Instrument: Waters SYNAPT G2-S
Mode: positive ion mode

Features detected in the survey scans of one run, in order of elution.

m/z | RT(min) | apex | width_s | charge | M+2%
526.423 | 3.47 | 3.0e2 | 19 | - | -
763.200 | 3.48 | 4.5e2 | 14 | - | -
781.149 | 3.48 | 4.2e2 | 10 | - | -
706.127 | 3.48 | 3.2e2 | 7 | - | -
430.431 | 3.50 | 3.1e2 | 9 | - | -
332.303 | 3.53 | 4.4e2 | 11 | - | -
552.626 | 3.53 | 3.4e2 | 6 | - | -
303.061 | 3.53 | 3.3e2 | 14 | - | -
318.073 | 3.53 | 3.3e2 | 32 | - | -
407.333 | 3.53 | 3.3e2 | 11 | - | -
360.082 | 3.55 | 3.8e2 | 8 | - | -
365.151 | 3.55 | 3.8e2 | 38 | - | -
306.302 | 3.56 | 3.9e2 | 44 | - | -
474.458 | 3.58 | 4.9e2 | 27 | - | -
305.151 | 3.60 | 4.1e2 | 17 | - | -
147.009 | 3.60 | 3.3e2 | 14 | - | -
707.113 | 3.62 | 3.0e2 | 15 | - | -
277.101 | 3.62 | 2.8e2 | 24 | - | -
348.319 | 3.63 | 5.1e2 | 17 | - | -
688.512 | 3.63 | 3.1e2 | 7 | - | -
707.122 | 3.65 | 3.9e2 | 33 | - | -
440.168 | 3.65 | 3.2e2 | 7 | - | -
230.138 | 3.65 | 3.2e2 | 12 | - | -
144.099 | 3.65 | 3.2e2 | 12 | - | -
305.040 | 3.67 | 4.7e2 | 34 | - | -
394.436 | 3.67 | 3.4e2 | 24 | - | -
404.203 | 3.67 | 3.3e2 | 10 | - | -
335.333 | 3.67 | 2.8e2 | 9 | - | -
332.183 | 3.68 | 4.8e2 | 21 | - | -
803.227 | 3.68 | 3.4e2 | 13 | - | -
213.110 | 3.68 | 2.9e2 | 35 | - | -
194.078 | 3.70 | 4.2e2 | 8 | - | -
395.161 | 3.70 | 2.9e2 | 24 | - | -
459.299 | 3.72 | 3.1e2 | 16 | - | -
133.062 | 3.75 | 4.9e2 | 34 | - | -
332.349 | 3.75 | 4.5e2 | 12 | - | -
275.089 | 3.77 | 4.1e2 | 28 | - | -
500.474 | 3.77 | 4.1e2 | 19 | - | -
613.178 | 3.77 | 3.3e2 | 6 | - | -
637.295 | 3.77 | 2.9e2 | 8 | - | -
168.045 | 3.80 | 3.1e2 | 15 | - | -
473.127 | 3.82 | 4.2e2 | 20 | - | -
837.233 | 3.82 | 3.7e2 | 14 | - | -
639.270 | 3.83 | 3.3e2 | 34 | - | -
336.147 | 3.83 | 2.9e2 | 9 | - | -
402.214 | 3.83 | 2.9e2 | 11 | - | -
330.094 | 3.85 | 5.2e2 | 22 | - | -
472.441 | 3.85 | 4.3e2 | 17 | - | -
321.128 | 3.85 | 3.8e2 | 16 | - | -
376.095 | 3.85 | 3.6e2 | 45 | - | -
552.629 | 3.85 | 2.8e2 | 16 | - | -
185.078 | 3.87 | 5.5e2 | 10 | - | -
613.174 | 3.87 | 4.7e2 | 15 | - | -
407.331 | 3.87 | 3.1e2 | 10 | - | -
457.156 | 3.87 | 3.0e2 | 22 | - | -
295.170 | 3.87 | 3.0e2 | 23 | - | -
614.381 | 3.87 | 2.8e2 | 6 | - | -
303.062 | 3.88 | 3.1e2 | 21 | - | -
577.360 | 3.90 | 3.7e2 | 13 | - | -
346.342 | 3.90 | 3.2e2 | 17 | - | -
378.189 | 3.90 | 2.9e2 | 14 | - | -
422.188 | 3.92 | 5.2e2 | 16 | - | -
635.407 | 3.92 | 2.9e2 | 5 | - | -
780.148 | 3.94 | 6.0e2 | 9 | - | -
351.149 | 3.94 | 4.9e2 | 21 | - | -
394.241 | 3.94 | 3.5e2 | 14 | - | -
247.036 | 3.94 | 2.9e2 | 33 | - | -
407.183 | 3.95 | 4.1e2 | 38 | - | -
430.155 | 3.95 | 3.6e2 | 13 | - | -
280.114 | 3.95 | 3.0e2 | 38 | - | -
429.311 | 3.95 | 2.9e2 | 45 | - | -
437.199 | 3.95 | 2.8e2 | 18 | - | -
305.042 | 3.97 | 4.6e2 | 25 | - | -
304.054 | 3.97 | 4.0e2 | 8 | - | -
172.092 | 3.97 | 3.7e2 | 32 | - | -
332.304 | 3.97 | 3.4e2 | 20 | 2 | -
165.111 | 3.97 | 3.2e2 | 33 | - | -
368.418 | 3.97 | 3.1e2 | 44 | - | -
164.993 | 3.97 | 3.0e2 | 35 | - | -
261.128 | 3.97 | 2.8e2 | 84 | - | -
230.139 | 3.99 | 4.4e2 | 27 | - | -
542.558 | 3.99 | 3.8e2 | 15 | - | -
139.121 | 3.99 | 3.5e2 | 12 | - | -
319.131 | 3.99 | 3.1e2 | 10 | - | -
459.079 | 3.99 | 3.1e2 | 20 | - | -
152.069 | 3.99 | 3.1e2 | 46 | - | -
271.015 | 3.99 | 3.0e2 | 11 | - | -
488.501 | 4.00 | 5.5e2 | 6 | - | -
283.085 | 4.00 | 4.8e2 | 12 | - | -
403.096 | 4.00 | 4.7e2 | 42 | - | -
424.197 | 4.00 | 4.5e2 | 15 | - | -
376.351 | 4.00 | 4.3e2 | 39 | - | -
417.163 | 4.00 | 4.2e2 | 40 | - | -
344.109 | 4.00 | 4.0e2 | 26 | - | -
440.168 | 4.00 | 3.6e2 | 17 | - | -
300.213 | 4.00 | 3.2e2 | 68 | - | -
445.286 | 4.00 | 3.0e2 | 33 | - | -
327.376 | 4.02 | 3.4e2 | 12 | - | -
353.212 | 4.02 | 3.2e2 | 18 | - | -
329.098 | 4.02 | 3.0e2 | 15 | - | -
